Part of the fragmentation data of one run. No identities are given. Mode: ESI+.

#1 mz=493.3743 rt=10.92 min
102.0725  627 | 118.0984  25 | 261.2309  27 | 338.3606  33 | 380.2708  231 |
381.3363  286 | 392.2590  999 | 393.2975  38 | 417.4514  43 | 419.3556  26 |
433.3665  54 | 435.4062  124 | 461.1586  55 | 463.2881  22 | 474.6649  35 |
475.4139  189 | 476.4285  112 | 484.5223  31

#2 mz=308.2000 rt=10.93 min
102.0912  39 | 123.0551  13 | 207.1122  540 | 224.1388  353 | 225.1228  20 |
290.1865  37 | 291.1698  27 | 308.1963  999

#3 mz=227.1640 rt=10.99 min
95.0702  50 | 109.1239  109 | 125.1511  49 | 127.1336  80 | 137.0860  48 |
139.0637  100 | 141.0606  192 | 151.1185  41 | 153.0564  77 | 155.1340  86 |
157.1611  42 | 165.1447  240 | 167.1518  93 | 169.0247  160 | 181.1177  110 |
191.1520  389 | 209.1413  999 | 210.1873  37

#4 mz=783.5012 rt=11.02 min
374.3852  50 | 391.3858  53 | 392.2973  999 | 557.3992  49 | 637.4854  50 |
681.5953  40 | 683.7233  39 | 685.6959  44 | 695.5958  45 | 723.4563  82 |
724.2756  46 | 725.4521  64 | 736.7529  43 | 747.4290  53 | 748.6486  52 |
751.6737  113 | 752.5759  40 | 765.6132  309

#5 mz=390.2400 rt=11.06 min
223.0653  30 | 289.2383  32 | 306.1971  999 | 307.1301  175 | 334.2286  21 |
362.2494  49 | 372.2614  75

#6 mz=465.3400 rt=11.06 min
308.1957  625 | 374.2424  390 | 392.2530  999

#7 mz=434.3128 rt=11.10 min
165.1199  166 | 166.1401  135 | 321.0430  201 | 322.0403  125 | 323.0423  455 |
334.7381  167 | 350.3224  154 | 374.3199  233 | 376.3468  456 | 388.4134  135 |
389.3626  491 | 392.3397  411 | 399.3214  136 | 402.1899  171 | 416.3672  999 |
417.3539  474 | 425.8700  563 | 434.3134  592

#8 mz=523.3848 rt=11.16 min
132.0547  999 | 295.2959  21 | 351.3424  23 | 392.3756  68 | 393.3420  45 |
394.2774  46 | 436.4173  110 | 447.5302  21 | 449.3707  36 | 450.4482  23 |
463.3838  57 | 464.0849  26 | 465.3995  148 | 477.3860  31 | 491.3598  191 |
505.3279  426 | 506.3197  85 | 514.8069  24

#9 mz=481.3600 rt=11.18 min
392.3065  329 | 393.3111  914 | 394.2741  999 | 395.2003  22 | 421.3932  34 |
423.3330  47 | 425.2296  23 | 435.3614  25 | 449.3567  31 | 462.4218  22 |
463.4408  109

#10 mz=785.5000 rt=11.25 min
199.1619  111 | 207.9932  179 | 227.2821  119 | 393.3348  229 | 394.2903  177 |
578.5690  172 | 600.6667  291 | 635.3905  99 | 687.5845  110 | 697.5598  138 |
698.5934  268 | 725.3965  150 | 727.5973  140 | 753.4337  299 | 766.8665  109 |
767.6283  547 | 768.5459  324 | 777.2025  999

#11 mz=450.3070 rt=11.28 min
169.8099  21 | 280.8316  21 | 308.1960  508 | 342.9543  22 | 374.2419  420 |
392.2532  999 | 450.3061  108

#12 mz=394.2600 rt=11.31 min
107.9885  43 | 190.9196  42 | 207.1134  76 | 208.1161  80 | 308.1941  140 |
309.1992  495 | 310.2020  999 | 318.1226  41 | 376.2494  540 | 389.3663  42 |
394.2601  187

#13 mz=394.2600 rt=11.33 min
308.2652  31 | 309.2216  90 | 310.2229  100 | 374.2717  53 | 375.2873  612 |
376.2997  999 | 377.2087  30

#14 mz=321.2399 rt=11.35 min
221.1977  153 | 245.2170  32 | 251.2022  999 | 251.8901  35 | 263.3028  24 |
291.2966  21 | 303.3079  149

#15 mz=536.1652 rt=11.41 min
144.1379  36 | 147.0651  36 | 149.0444  500 | 167.0549  148 | 221.0836  100 |
223.0629  104 | 225.0424  36 | 239.0941  66 | 281.0504  594 | 299.0609  999 |
326.9648  45 | 341.0168  86 | 344.9753  214 | 355.0689  26 | 359.0275  159 |
411.0951  22 | 415.0354  475 | 503.1051  27

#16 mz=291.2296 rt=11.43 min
151.0724  105 | 207.1363  26 | 221.1505  999 | 291.2283  284

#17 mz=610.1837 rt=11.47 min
149.0444  195 | 167.0549  56 | 221.0835  280 | 225.0420  34 | 239.0941  171 |
266.9981  45 | 281.0505  143 | 285.0089  358 | 299.0610  239 | 344.9754  62 |
355.0688  999 | 373.0793  21 | 400.9837  129 | 415.0356  98 | 418.9944  93

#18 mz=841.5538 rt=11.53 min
383.3690  37 | 450.2668  53 | 541.4370  65 | 630.4725  53 | 655.6917  94 |
656.6669  999 | 672.4379  39 | 743.6039  39 | 762.7780  51 | 781.1830  38 |
797.3868  75 | 805.6104  42 | 806.6122  203 | 809.5502  111 | 815.2448  58 |
823.6307  246 | 824.6884  573 | 832.7322  41

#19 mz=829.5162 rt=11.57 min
224.0550  248 | 227.2201  270 | 541.4495  157 | 546.1967  154 | 585.3077  156 |
644.6168  215 | 699.4421  172 | 716.5476  886 | 742.0552  219 | 742.7507  891 |
769.3628  379 | 771.6398  216 | 776.8796  295 | 797.5369  215 | 811.7200  637 |
812.6053  638 | 813.3011  184 | 821.2233  999

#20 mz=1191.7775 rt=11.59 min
509.2048  246 | 565.2504  111 | 672.8810  163 | 692.4965  241 | 731.6310  105 |
763.3762  143 | 903.8723  281 | 906.6703  113 | 921.6309  90 | 954.7396  223 |
1104.9619  491 | 1120.7717  237 | 1131.8710  50 | 1155.7230  91 | 1161.4138  93 |
1162.1700  313 | 1173.9984  361 | 1191.7722  999

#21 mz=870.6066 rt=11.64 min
199.1679  192 | 321.3201  213 | 389.6752  166 | 390.4626  166 | 428.0252  280 |
626.7450  168 | 685.7421  564 | 783.6727  378 | 785.5499  204 | 803.7086  528 |
805.9984  237 | 808.5768  253 | 817.8566  270 | 818.5201  181 | 835.7379  295 |
852.4995  754 | 853.3840  999 | 861.8755  212

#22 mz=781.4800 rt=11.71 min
390.3432  683 | 392.3898  165 | 477.3452  154 | 651.4793  143 | 665.2225  143 |
667.4574  158 | 695.2607  134 | 709.7614  160 | 717.0715  135 | 721.3979  293 |
723.4296  319 | 727.4236  123 | 728.8042  277 | 749.5238  367 | 763.6006  999 |
764.6093  552 | 771.3854  139 | 773.3694  256

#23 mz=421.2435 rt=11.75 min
319.1802  999 | 320.1194  46 | 337.1791  171 | 375.2664  79 | 376.2959  368 |
403.3371  86 | 404.3056  30

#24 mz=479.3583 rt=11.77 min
143.1521  20 | 262.7308  21 | 267.8781  21 | 308.1959  656 | 327.6611  21 |
374.2422  409 | 377.2112  20 | 392.2532  999 | 405.2460  21

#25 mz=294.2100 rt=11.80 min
139.1242  73 | 150.0569  84 | 156.0970  63 | 170.0869  102 | 179.2306  95 |
220.2596  156 | 221.1800  140 | 224.2542  327 | 234.2246  182 | 234.9871  74 |
236.1961  109 | 240.2998  97 | 241.3063  92 | 246.1702  282 | 252.2056  109 |
258.2549  124 | 259.9728  63 | 277.2453  999

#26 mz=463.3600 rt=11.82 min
97.0658  38 | 102.1274  137 | 106.8931  55 | 109.1011  44 | 121.0620  38 |
123.0797  82 | 136.0517  91 | 149.0589  76 | 168.0514  41 | 205.1116  51 |
250.1796  42 | 251.1611  103 | 321.3539  45 | 346.6715  47 | 376.2584  999 |
383.8678  50 | 393.2993  57 | 401.3251  61

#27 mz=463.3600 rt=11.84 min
265.2537  49 | 331.3130  43 | 363.4137  96 | 376.2498  782 | 387.1057  55 |
389.2875  56 | 393.3929  44 | 399.3242  45 | 403.3151  87 | 405.3144  132 |
407.1703  94 | 417.2907  48 | 418.3253  49 | 427.3634  80 | 428.4055  57 |
431.3094  143 | 445.2919  677 | 446.1567  999

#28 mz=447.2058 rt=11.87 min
95.0256  9 | 165.0305  71 | 241.0615  32 | 297.1242  57 | 335.0791  10 |
353.1864  450 | 391.1417  224 | 447.2041  999

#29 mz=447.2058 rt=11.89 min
141.0804  48 | 289.2538  58 | 307.2073  25 | 335.2206  53 | 343.2132  27 |
353.2755  620 | 371.3639  27 | 373.3203  34 | 387.2686  59 | 389.2653  53 |
391.1478  999 | 401.4829  26 | 411.2347  32 | 415.2559  53 | 428.3364  26 |
429.2986  308 | 430.2254  93 | 431.1268  449

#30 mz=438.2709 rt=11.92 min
96.0807  162 | 97.0843  32 | 98.0966  23 | 169.1331  38 | 170.1366  47 |
228.8902  22 | 283.2939  22 | 291.1936  43 | 298.2004  174 | 308.1958  293 |
309.1992  628 | 338.2317  463 | 363.1801  21 | 374.2437  73 | 375.2461  471 |
392.2529  111 | 393.2564  999 | 416.4885  21

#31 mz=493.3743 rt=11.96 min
102.0991  557 | 209.1656  58 | 273.2439  72 | 325.3331  40 | 374.3527  49 |
380.4369  47 | 392.3043  999 | 417.3794  167 | 419.3023  67 | 433.3436  154 |
435.3468  169 | 448.3759  100 | 457.4258  66 | 458.3656  39 | 461.3182  70 |
475.2709  348 | 476.2824  329 | 484.9350  96

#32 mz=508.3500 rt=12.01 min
223.1044  140 | 276.2834  21 | 393.3724  27 | 421.3628  78 | 448.4071  39 |
450.4826  42 | 476.4755  37 | 489.7982  35 | 490.5378  192 | 491.3539  999 |
492.1903  24

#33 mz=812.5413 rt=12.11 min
208.0166  254 | 454.3812  22 | 605.6343  322 | 627.6279  999 | 645.7471  25 |
714.7015  170 | 725.6216  329 | 794.8987  91 | 795.7125  21 | 804.0649  21

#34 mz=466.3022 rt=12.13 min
235.1180  165 | 236.1258  61 | 253.1283  23 | 279.1572  22 | 291.1931  999 |
308.1944  21 | 309.1995  45 | 319.1753  278 | 320.1831  95 | 337.1858  673 |
375.2499  543 | 392.2510  28 | 393.2560  80 | 421.2425  58

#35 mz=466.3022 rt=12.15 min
319.1845  247 | 337.3078  37 | 375.3227  22 | 392.3975  35 | 393.2732  149 |
421.2411  999 | 422.2812  21 | 448.2806  77 | 449.3504  35

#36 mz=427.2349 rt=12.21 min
129.0210  130 | 140.0566  110 | 185.1180  209 | 269.2294  999 | 287.1575  303 |
295.2332  85 | 297.3027  229 | 315.2526  404 | 353.3469  87 | 367.2372  256 |
369.2700  113 | 371.1225  91 | 383.2557  117 | 391.2952  218 | 395.1920  264 |
409.2914  839 | 410.2899  825 | 418.9228  118

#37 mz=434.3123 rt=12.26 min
318.3096  103 | 320.9994  315 | 322.0523  184 | 322.9127  632 | 323.9315  146 |
324.8888  280 | 332.2361  187 | 350.2322  597 | 364.2554  192 | 374.2980  159 |
376.2941  386 | 389.1819  100 | 399.3068  174 | 402.3304  162 | 415.6720  126 |
416.3893  999 | 417.3091  687 | 418.1994  90

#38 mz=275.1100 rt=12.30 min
105.1111  39 | 106.9955  94 | 149.0901  71 | 153.0708  586 | 169.0564  202 |
189.0622  63 | 191.1791  42 | 201.0836  44 | 205.0255  123 | 215.1382  112 |
219.0813  177 | 229.1463  408 | 231.2000  52 | 233.1139  170 | 239.2166  39 |
247.1439  106 | 257.1300  999 | 258.0575  82

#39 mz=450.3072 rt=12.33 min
102.1274  69 | 123.0806  36 | 163.9121  31 | 170.1419  94 | 199.1681  46 |
239.1073  56 | 269.1147  38 | 283.1252  27 | 288.2919  52 | 306.1823  38 |
308.1958  581 | 334.2101  31 | 366.2275  29 | 374.2436  377 | 376.2545  54 |
377.2633  39 | 390.2448  32 | 392.2533  999

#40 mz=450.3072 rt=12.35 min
348.2817  21 | 376.3059  46 | 377.3662  34 | 387.3264  37 | 390.4127  42 |
391.3268  49 | 392.2985  999 | 393.1289  43 | 394.2780  51 | 401.3188  21 |
408.3596  34 | 415.2854  22 | 418.3286  23 | 432.3686  185 | 433.3519  134 |
434.1893  21

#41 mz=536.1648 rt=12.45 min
147.0650  27 | 149.0444  501 | 167.0549  148 | 221.0835  110 | 223.0629  105 |
225.0422  39 | 239.0941  56 | 281.0503  591 | 299.0609  999 | 326.9646  47 |
341.0166  81 | 344.9751  195 | 359.0275  165 | 415.0353  460 | 503.1049  25

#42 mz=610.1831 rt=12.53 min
149.0443  158 | 167.0549  52 | 221.0835  258 | 225.0419  24 | 239.0939  154 |
266.9979  36 | 281.0503  124 | 285.0088  273 | 299.0609  214 | 344.9752  51 |
355.0686  999 | 400.9835  107 | 415.0352  101 | 418.9939  70 | 489.0543  27

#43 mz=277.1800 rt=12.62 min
93.0698  57 | 95.0854  162 | 109.1010  142 | 113.0595  55 | 121.1009  40 |
135.1163  47 | 137.0957  262 | 149.0593  493 | 149.0956  50 | 155.1062  999 |
165.0539  58 | 175.1111  46 | 203.1059  42 | 219.1373  63 | 221.1164  359 |
259.1686  198 | 259.2054  42 | 277.1759  847

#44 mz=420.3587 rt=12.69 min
123.1634  72 | 246.2304  61 | 281.2505  55 | 293.2463  104 | 319.2243  102 |
333.2947  167 | 360.3628  72 | 362.3619  131 | 374.3052  96 | 378.3766  65 |
384.3478  76 | 385.3192  136 | 388.3258  131 | 390.4522  72 | 402.3565  999 |
403.2331  514 | 405.3348  75 | 411.2417  80

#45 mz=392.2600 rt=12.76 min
289.2349  32 | 290.2401  27 | 306.2575  37 | 307.2654  132 | 308.2579  213 |
374.3286  999 | 375.0042  58

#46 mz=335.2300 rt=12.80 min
217.0787  22 | 277.3004  21 | 299.3112  29 | 303.2311  43 | 317.2474  999 |
318.2594  43

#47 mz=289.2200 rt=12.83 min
106.1136  105 | 135.1779  20 | 149.1100  103 | 167.1503  67 | 203.2594  32 |
205.2128  31 | 215.1830  39 | 219.0474  90 | 227.1950  159 | 231.1844  89 |
233.2275  37 | 243.2151  120 | 245.1990  51 | 247.2543  25 | 259.2347  37 |
261.3205  58 | 271.2473  999 | 272.3206  50

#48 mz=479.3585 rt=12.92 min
323.2816  24 | 366.2517  48 | 367.3189  48 | 391.6642  58 | 392.2790  999 |
393.0723  34 | 405.3706  20 | 419.3651  70 | 421.2628  68 | 447.3447  24 |
461.2125  183 | 462.2852  51

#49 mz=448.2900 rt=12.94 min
290.3255  21 | 389.3106  22 | 390.3051  999 | 391.1979  32 | 392.3924  32 |
393.1887  50 | 413.3779  25 | 416.3096  41 | 430.3399  177 | 431.3093  139 |
432.2403  67

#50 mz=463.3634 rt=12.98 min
236.8922  55 | 309.2797  50 | 349.3463  68 | 363.2523  47 | 375.3450  69 |
376.3165  620 | 390.3759  62 | 403.2772  136 | 405.2854  203 | 417.3066  84 |
419.4865  71 | 427.3606  135 | 431.3144  128 | 435.3687  53 | 444.7410  68 |
445.4470  787 | 446.2059  999 | 454.8825  246

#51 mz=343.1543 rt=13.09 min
149.0554  465 | 197.1477  69 | 219.1253  90 | 220.1384  180 | 221.1520  518 |
223.1310  75 | 243.1855  92 | 255.1989  100 | 269.1273  299 | 283.1679  120 |
285.1942  164 | 287.0452  428 | 297.2350  106 | 301.1669  49 | 311.2248  63 |
315.2730  73 | 325.3065  999 | 326.3334  199

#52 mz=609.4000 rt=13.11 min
221.0260  24 | 227.1965  60 | 281.0055  26 | 355.0916  500 | 371.1377  21 |
548.7593  23 | 577.2531  52 | 591.6289  58 | 592.6091  235 | 601.0409  999

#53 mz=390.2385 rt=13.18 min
223.1261  40 | 306.2365  999 | 307.1653  185 | 362.2903  51

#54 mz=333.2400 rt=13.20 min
149.0875  49 | 195.1233  35 | 211.1531  102 | 233.1696  63 | 245.1865  41 |
255.1166  186 | 257.2641  44 | 263.2020  99 | 273.1955  255 | 275.0786  54 |
277.1956  90 | 287.2572  111 | 291.2291  43 | 297.2210  56 | 301.2390  52 |
305.2160  32 | 315.2138  999 | 316.0961  66

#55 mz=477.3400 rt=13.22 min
365.3998  133 | 366.3604  35 | 390.3242  999 | 391.7191  28 | 401.3699  39 |
403.3817  41 | 417.4046  82 | 419.4752  61 | 421.2532  41 | 431.4427  26 |
433.3341  49 | 439.3403  69 | 441.4883  37 | 445.3503  108 | 458.6938  39 |
459.4063  213 | 460.3388  138 | 468.8440  49

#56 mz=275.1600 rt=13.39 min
109.0761  61 | 149.1013  106 | 153.1002  68 | 163.1768  94 | 175.1710  64 |
177.2224  84 | 191.1709  108 | 201.1998  92 | 203.1888  84 | 205.0815  134 |
215.1670  120 | 217.1298  105 | 219.1521  686 | 229.1839  117 | 233.1299  138 |
247.2695  126 | 257.1853  999 | 258.1037  145

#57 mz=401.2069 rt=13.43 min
265.2117  399 | 271.2662  56 | 311.3731  57 | 327.2338  57 | 337.2782  55 |
341.3881  59 | 343.1729  92 | 344.3291  55 | 345.2784  246 | 355.3798  123 |
356.4329  119 | 357.3571  65 | 365.3187  110 | 369.3242  284 | 373.2250  51 |
382.4190  65 | 383.3095  999 | 384.3563  178

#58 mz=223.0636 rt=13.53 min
147.1911  24 | 167.0933  26 | 177.0771  91 | 187.2027  42 | 205.1678  240 |
207.0358  999 | 207.7874  40 | 209.0437  71

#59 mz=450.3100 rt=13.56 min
243.2457  42 | 306.3324  31 | 338.3026  40 | 348.2750  35 | 376.3442  60 |
377.3233  60 | 387.3224  33 | 390.4309  131 | 391.4555  163 | 392.2847  999 |
393.4727  46 | 394.3093  36 | 404.1966  46 | 415.3199  90 | 418.4615  42 |
422.3336  125 | 432.3452  478 | 433.3370  244

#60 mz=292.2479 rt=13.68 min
95.1334  24 | 113.0534  489 | 131.0700  999 | 135.1318  33 | 145.1000  25 |
149.1509  53 | 151.1327  75 | 169.2208  184 | 170.1247  242 | 192.1406  34 |
209.2473  30 | 222.2028  51 | 232.2218  29 | 236.1923  49 | 250.1838  43 |
257.2113  52 | 274.2447  288 | 275.1320  144

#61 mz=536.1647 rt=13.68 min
147.0651  34 | 149.0443  589 | 167.0549  178 | 221.0833  109 | 223.0628  88 |
225.0421  79 | 239.0939  66 | 281.0503  595 | 299.0608  999 | 326.9642  64 |
341.0168  73 | 344.9750  323 | 355.0686  26 | 359.0272  149 | 415.0350  189

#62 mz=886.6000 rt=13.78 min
90.0628  129 | 121.0644  182 | 131.0697  139 | 133.0855  999 | 134.0889  219 |
147.0799  156 | 148.0830  64 | 149.0953  75 | 165.0904  139 | 175.0957  65 |
177.1113  197 | 227.1992  66 | 233.1889  370 | 234.1922  281 | 235.1958  74 |
277.2154  428 | 278.2185  366 | 279.2215  144

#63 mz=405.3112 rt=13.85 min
155.1129  57 | 169.0935  313 | 170.1066  999 | 170.9376  37 | 247.0885  28 |
265.2675  110 | 279.1963  29 | 306.2912  29 | 330.2926  64 | 331.2329  38 |
347.4119  42 | 349.2496  142 | 359.3500  28 | 369.3659  44 | 373.3298  44 |
387.2639  290 | 388.2853  53 | 396.8712  82

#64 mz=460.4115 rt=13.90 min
140.0518  73 | 321.2766  299 | 341.3453  26 | 347.3323  62 | 348.2723  999 |
349.2368  40 | 404.3209  68 | 442.4036  30 | 443.3769  34

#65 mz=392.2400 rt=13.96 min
306.1803  223 | 307.1834  667 | 308.1856  930 | 309.1708  24 | 364.2492  27 |
374.2424  50 | 392.2435  999

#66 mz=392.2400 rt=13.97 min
223.1497  28 | 224.0993  30 | 289.2046  41 | 290.1744  36 | 306.2125  288 |
307.1902  999 | 308.1667  671 | 309.1331  96 | 363.2898  58 | 364.3507  43 |
374.2701  302

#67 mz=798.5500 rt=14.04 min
90.0629  106 | 121.0645  171 | 131.0699  101 | 133.0856  999 | 134.0889  257 |
147.0800  148 | 148.0833  70 | 165.0905  163 | 166.0939  74 | 177.1114  195 |
178.1150  74 | 227.1997  172 | 233.1891  359 | 234.1924  261 | 235.1958  94 |
277.2155  413 | 278.2187  397 | 279.2218  163

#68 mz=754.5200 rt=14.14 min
90.0629  93 | 121.0645  193 | 131.0699  104 | 133.0856  999 | 134.0889  261 |
147.0800  136 | 148.0833  67 | 165.0904  171 | 166.0939  87 | 177.1114  219 |
178.1149  84 | 227.1997  148 | 233.1891  329 | 234.1925  273 | 235.1957  92 |
277.2155  421 | 278.2187  426 | 279.2218  201

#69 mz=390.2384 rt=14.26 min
223.1165  36 | 306.2052  999 | 307.1364  179 | 362.2882  51

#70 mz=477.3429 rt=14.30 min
102.0951  24 | 365.3589  24 | 390.2473  999 | 419.3963  30 | 445.2639  103 |
459.3665  110 | 460.3467  74 | 468.8093  65 | 477.3437  102

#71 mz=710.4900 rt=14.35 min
90.0629  144 | 121.0645  193 | 122.0676  74 | 131.0699  85 | 133.0855  999 |
134.0890  279 | 135.0899  80 | 147.0798  98 | 148.0827  69 | 165.0902  187 |
166.0940  88 | 177.1115  191 | 233.1889  308 | 234.1927  262 | 235.1958  107 |
277.2154  449 | 278.2187  396 | 279.2216  238

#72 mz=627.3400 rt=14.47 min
309.2338  124 | 323.2868  118 | 326.2209  149 | 341.4058  999 | 383.2376  193 |
488.5086  129 | 489.3966  593 | 507.3875  120 | 515.5272  181 | 525.2637  123 |
553.3853  126 | 567.3937  421 | 569.4730  454 | 595.3938  263 | 597.4639  131 |
609.3976  935 | 610.2549  485 | 619.2481  164

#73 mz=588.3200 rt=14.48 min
133.0646  55 | 134.0679  31 | 135.0802  348 | 136.0836  190 | 137.0866  28 |
173.0956  34 | 174.0990  25 | 285.1480  86 | 286.1514  147 | 287.1540  86 |
325.1791  71 | 326.1825  144 | 327.1856  115 | 420.2237  37 | 421.2270  62 |
571.2946  999

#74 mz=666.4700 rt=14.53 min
90.0629  137 | 121.0644  237 | 133.0855  999 | 134.0889  281 | 147.0798  143 |
165.0902  203 | 166.0935  117 | 177.1113  171 | 233.1890  334 | 234.1922  294 |
277.2155  419 | 278.2186  470 | 279.2216  263 | 480.3135  233 | 498.3240  252 |
564.3712  601 | 582.3817  551 | 648.4320  104

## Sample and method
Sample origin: Homo sapiens
MS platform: LTQ Orbitrap Velos
Treatment: mock infection (control)
Material: primary lung fibroblasts
Method: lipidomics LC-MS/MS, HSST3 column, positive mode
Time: 12 h
Dataset: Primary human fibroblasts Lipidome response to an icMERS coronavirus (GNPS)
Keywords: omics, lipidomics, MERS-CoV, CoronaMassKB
